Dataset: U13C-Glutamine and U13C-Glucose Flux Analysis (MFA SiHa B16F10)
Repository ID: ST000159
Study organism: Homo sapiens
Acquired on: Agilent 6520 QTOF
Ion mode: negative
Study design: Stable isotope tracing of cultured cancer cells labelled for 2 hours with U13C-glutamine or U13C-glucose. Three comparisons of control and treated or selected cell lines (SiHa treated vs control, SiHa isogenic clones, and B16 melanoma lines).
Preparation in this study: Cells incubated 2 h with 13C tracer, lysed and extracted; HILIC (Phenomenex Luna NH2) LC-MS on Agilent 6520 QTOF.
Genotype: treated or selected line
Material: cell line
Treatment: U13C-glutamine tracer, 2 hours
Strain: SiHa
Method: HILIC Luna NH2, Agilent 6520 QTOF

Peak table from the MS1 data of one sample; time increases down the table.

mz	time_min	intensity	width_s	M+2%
465.154	0.16	1.5e3	17	-
261.059	0.16	1.0e3	8	-
409.241	0.21	1.0e3	9	-
233.048	0.46	1.6e3	10	-
325.027	0.46	1.3e3	7	-
192.068	0.48	1.2e3	34	-
177.039	0.50	1.5e3	13	-
443.128	0.56	1.1e3	21	-
209.070	0.56	9.9e2	21	-
270.881	0.58	1.5e3	36	-
272.102	0.61	1.2e3	37	-
194.933	0.65	2.7e3	9	-
249.033	0.68	1.9e3	10	-
286.103	0.71	1.0e3	25	-
253.020	0.75	1.6e3	42	-
274.880	0.76	1.1e3	41	-
358.879	0.80	1.1e3	51	-
249.028	0.83	2.2e3	16	-
261.057	0.83	1.3e3	38	-
272.103	0.83	1.1e3	5	-
293.891	0.83	1.1e3	48	-
194.936	0.85	2.6e3	22	-
171.138	0.90	1.1e3	51	-
93.037	0.90	1.0e3	10	-
272.100	0.95	1.3e3	25	-
367.244	0.95	1.2e3	7	-
312.984	0.95	1.0e3	64	-
367.240	1.03	1.1e3	10	-
306.073	1.06	1.2e3	46	-
291.095	1.06	1.1e3	12	-
146.030	1.06	1.1e3	7	-
318.889	1.06	9.7e2	22	-
263.007	1.08	3.0e3	83	-
289.060	1.08	2.6e3	47	-
338.896	1.08	1.8e3	59	-
235.180	1.08	1.1e3	63	-
958.972	1.08	9.8e2	83	-
465.158	1.11	1.6e3	27	-
389.305	1.15	1.3e3	28	-
288.910	1.15	1.1e3	68	-
465.163	1.18	1.5e3	7	-
143.107	1.23	1.4e3	5	-
440.871	1.25	1.2e3	53	-
352.856	1.26	1.2e3	102	-
270.882	1.30	1.5e3	8	-
380.904	1.30	1.1e3	79	-
325.031	1.33	1.7e3	55	-
312.906	1.35	1.3e3	46	-
286.103	1.38	1.0e3	13	-
176.983	1.40	1.2e3	13	-
435.083	1.41	3.2e3	3	-
329.092	1.41	1.4e3	4	-
312.986	1.45	1.0e3	26	-
212.078	1.50	1.0e3	28	-
171.137	1.53	1.2e3	29	-
174.060	1.55	1.3e3	8	-
257.924	1.56	1.5e3	83	-
192.903	1.60	1.7e3	61	-
284.267	1.60	1.1e3	29	-
285.045	1.63	2.1e3	31	-
291.096	1.63	1.1e3	7	-
334.142	1.63	1.0e3	28	-
443.130	1.65	1.6e3	72	-
270.880	1.65	1.5e3	36	-
227.202	1.65	1.5e3	38	-
234.925	1.65	1.0e3	9	-
274.883	1.65	9.9e2	10	-
442.136	1.68	1.1e3	17	-
263.011	1.70	2.3e3	16	-
259.922	1.70	9.8e2	15	-
312.905	1.71	1.4e3	24	-
406.158	1.73	1.8e3	93	-
389.308	1.73	1.6e3	73	-
261.057	1.73	1.5e3	34	-
409.240	1.73	1.1e3	14	-
209.069	1.75	1.2e3	53	-
256.236	1.75	1.0e3	81	-
270.885	1.76	1.3e3	27	-
727.992	1.76	1.0e3	25	-
289.060	1.78	2.7e3	44	-
249.030	1.78	2.4e3	12	-
442.139	1.78	1.2e3	9	-
367.243	1.80	1.5e3	43	-
132.936	1.80	1.4e3	57	-
177.041	1.90	2.3e3	79	-
330.083	1.90	1.1e3	12	-
334.143	1.91	1.9e3	21	-
289.064	1.91	1.6e3	6	-
134.973	1.91	1.3e3	21	-
312.988	1.91	1.2e3	22	-
194.938	1.93	3.1e3	75	-
345.090	1.93	3.1e3	19	46
253.021	1.93	3.0e3	23	24
233.046	1.93	2.0e3	114	-
389.119	1.93	1.4e3	18	-
250.070	1.93	1.1e3	10	-
249.036	1.95	2.9e3	19	-
202.053	1.95	1.5e3	15	-
254.959	1.95	1.5e3	23	-
339.034	1.95	1.5e3	21	-
